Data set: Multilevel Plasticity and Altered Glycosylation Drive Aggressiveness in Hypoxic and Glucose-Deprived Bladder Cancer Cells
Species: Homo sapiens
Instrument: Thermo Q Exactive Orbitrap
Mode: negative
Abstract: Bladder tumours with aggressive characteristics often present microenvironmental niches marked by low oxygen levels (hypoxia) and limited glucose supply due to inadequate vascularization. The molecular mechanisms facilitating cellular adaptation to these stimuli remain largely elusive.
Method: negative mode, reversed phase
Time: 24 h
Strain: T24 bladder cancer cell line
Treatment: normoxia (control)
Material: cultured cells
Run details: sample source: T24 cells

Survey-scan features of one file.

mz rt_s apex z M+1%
716.527 501 1.2e5 1 52
114.001 501 6.9e4 - -
191.843 501 5.1e4 - -
210.984 501 5.0e4 - -
203.937 501 4.5e4 - -
122.975 501 4.4e4 - -
766.511 501 4.1e4 - -
319.229 503 3.9e5 - -
537.369 503 1.0e5 - -
466.296 504 2.3e5 - -
474.965 504 1.0e5 - -
249.187 504 1.0e5 - -
247.171 504 7.8e4 - -
313.240 504 6.7e4 - -
175.017 504 4.7e4 - -
101.060 504 4.2e4 - -
722.501 505 1.2e5 - -
183.014 506 5.9e4 - -
277.145 508 6.3e5 1 16
345.245 508 4.0e5 1 23
159.845 508 2.4e5 - -
343.171 508 8.6e4 - -
146.971 508 5.8e4 - -
276.925 508 5.0e4 - -
319.193 508 5.0e4 - -
130.957 508 4.4e4 - -
183.992 509 4.3e5 - -
284.224 509 1.7e5 - -
554.348 509 1.4e5 - -
173.886 509 4.3e4 - -
129.975 511 3.6e5 - -
103.976 511 5.3e4 - -
146.918 511 5.2e4 - -
853.583 511 5.0e4 - -
165.894 511 4.6e4 - -
742.542 512 1.6e5 - -
173.926 512 1.6e5 - -
235.171 512 1.3e5 - -
552.369 512 8.9e4 - -
271.229 513 5.4e5 1 18
277.182 513 1.2e5 - -
209.871 513 8.8e4 - -
749.583 513 7.6e4 - -
790.566 513 5.8e4 - -
164.071 513 4.5e4 - -
264.161 515 4.2e4 - -
183.054 516 6.8e4 - -
163.897 517 1.2e5 - -
177.903 517 7.5e4 - -
112.953 517 4.8e4 - -
321.245 519 1.9e5 - -
243.197 519 1.5e5 - -
550.354 519 1.2e5 1 28
343.229 519 7.1e4 - -
129.991 520 5.0e5 1 9
119.946 520 3.7e5 - -
492.311 520 5.5e4 - -
827.567 521 4.8e4 1 74
520.306 523 4.9e4 - -
151.957 523 4.0e4 - -
166.993 524 1.9e5 - -
182.980 524 1.1e5 - -
776.548 525 5.2e5 1 44
132.991 525 5.0e5 - -
329.129 525 4.7e5 - -
830.596 525 3.9e5 1 49
719.538 525 2.7e5 - -
748.516 525 2.4e5 1 49
774.532 525 2.1e5 - -
778.563 525 2.1e5 1 48
346.120 525 1.6e5 - -
623.382 525 1.0e5 - -
284.149 525 8.5e4 - -
854.594 525 5.6e4 - -
883.538 525 5.2e4 - -
145.923 525 5.1e4 - -
127.039 525 4.5e4 - -
144.923 527 4.4e5 - -
267.159 527 1.9e5 - -
205.160 527 1.8e5 - -
313.152 527 1.3e5 - -
826.564 527 9.3e4 - -
397.117 527 9.0e4 - -
318.070 527 7.2e4 - -
450.301 528 2.5e5 1 27
257.213 528 9.0e4 - -
261.187 528 6.1e4 - -
347.173 529 3.9e5 - -
261.150 529 1.0e5 - -
211.947 531 1.4e5 - -
213.996 531 1.2e5 - -
197.963 532 3.7e5 - -
534.322 532 8.7e4 - -
184.993 532 5.8e4 - -
184.927 532 4.7e4 - -
568.364 533 3.8e5 1 34
750.531 533 2.9e5 - -
295.229 533 2.1e5 1 23
229.970 533 1.9e5 - -
182.930 533 1.0e5 - -
283.229 533 6.2e4 - -
181.989 535 2.9e5 1 22
347.260 535 1.0e5 - -
585.355 535 6.5e4 - -
182.962 535 4.3e4 - -
775.535 536 9.6e4 - -
168.002 536 5.0e4 - -
132.995 538 9.7e4 - -
182.923 538 7.3e4 - -
323.260 538 7.2e4 - -
130.996 538 4.2e4 - -
248.961 539 4.9e4 - -
158.028 539 4.8e4 - -
112.990 539 4.5e4 - -
751.534 540 1.4e5 1 32
264.161 540 8.9e4 - -
269.213 542 3.4e5 1 18
174.002 542 2.4e5 - -
121.943 542 1.2e5 - -
101.980 542 7.7e4 - -
103.972 542 7.4e4 - -
183.014 542 4.6e4 - -
291.161 542 4.3e4 - -
109.051 543 3.9e5 - -
249.150 543 1.7e5 - -
802.564 543 1.2e5 - -
569.275 543 6.9e4 - -
112.998 543 6.8e4 - -
365.271 543 5.2e4 - -
263.166 544 5.5e5 1 19
548.299 544 1.4e5 - -
258.151 544 1.3e5 - -
565.289 544 1.0e5 - -
282.063 546 1.0e5 - -
225.186 547 3.6e5 - -
182.982 547 1.4e5 - -
293.176 547 5.4e4 - -
118.917 548 4.1e5 - -
263.202 548 6.7e4 - -
243.900 550 2.9e5 - -
171.947 550 1.1e5 - -
190.843 550 6.2e4 - -
377.274 550 6.2e4 - -
182.068 551 2.2e5 - -
136.062 551 1.9e5 - -
192.840 551 5.9e4 - -
585.354 552 3.7e5 1 31
558.335 552 2.6e5 1 26
213.186 552 1.8e5 - -
636.352 552 6.2e4 - -
117.018 552 5.4e4 - -
251.133 552 4.4e4 - -
245.895 554 1.1e5 - -
216.881 554 9.5e4 - -
736.526 554 6.3e4 - -
176.875 554 5.5e4 - -
249.187 554 5.4e4 - -
218.877 554 5.2e4 - -
106.040 554 4.1e4 - -
171.831 555 5.8e5 - -
131.036 555 8.2e4 - -
112.998 555 7.7e4 - -
333.221 557 6.0e4 - -
325.276 558 8.1e4 - -
258.820 558 5.1e4 - -
255.823 559 6.5e5 - -
257.820 559 6.3e5 - -
506.327 559 2.4e5 1 32
259.817 559 2.2e5 - -
257.213 559 1.8e5 - -
173.829 559 1.4e5 - -
748.571 559 1.4e5 - -
360.971 559 5.5e4 - -
219.846 559 5.3e4 - -
562.354 561 1.0e5 - -
213.879 561 8.0e4 - -
146.960 561 7.6e4 - -
803.567 561 6.4e4 - -
256.823 561 4.5e4 - -
269.213 562 2.9e5 - -
765.504 562 5.5e4 - -
128.035 562 5.4e4 - -
109.040 562 4.3e4 - -
187.013 563 4.7e5 - -
182.977 563 1.1e5 - -
112.979 563 8.7e4 - -
253.828 563 4.7e4 - -
182.999 563 4.5e4 - -
201.802 565 2.2e5 - -
193.816 565 1.2e5 - -
392.935 565 5.7e4 - -
222.830 565 5.5e4 - -
147.031 565 4.8e4 - -
196.811 565 4.8e4 - -
224.827 566 5.7e4 - -
297.244 567 6.9e5 1 19
271.229 567 5.2e5 1 17
155.865 567 3.9e5 - -
594.380 567 1.3e5 1 27
201.906 567 8.9e4 - -
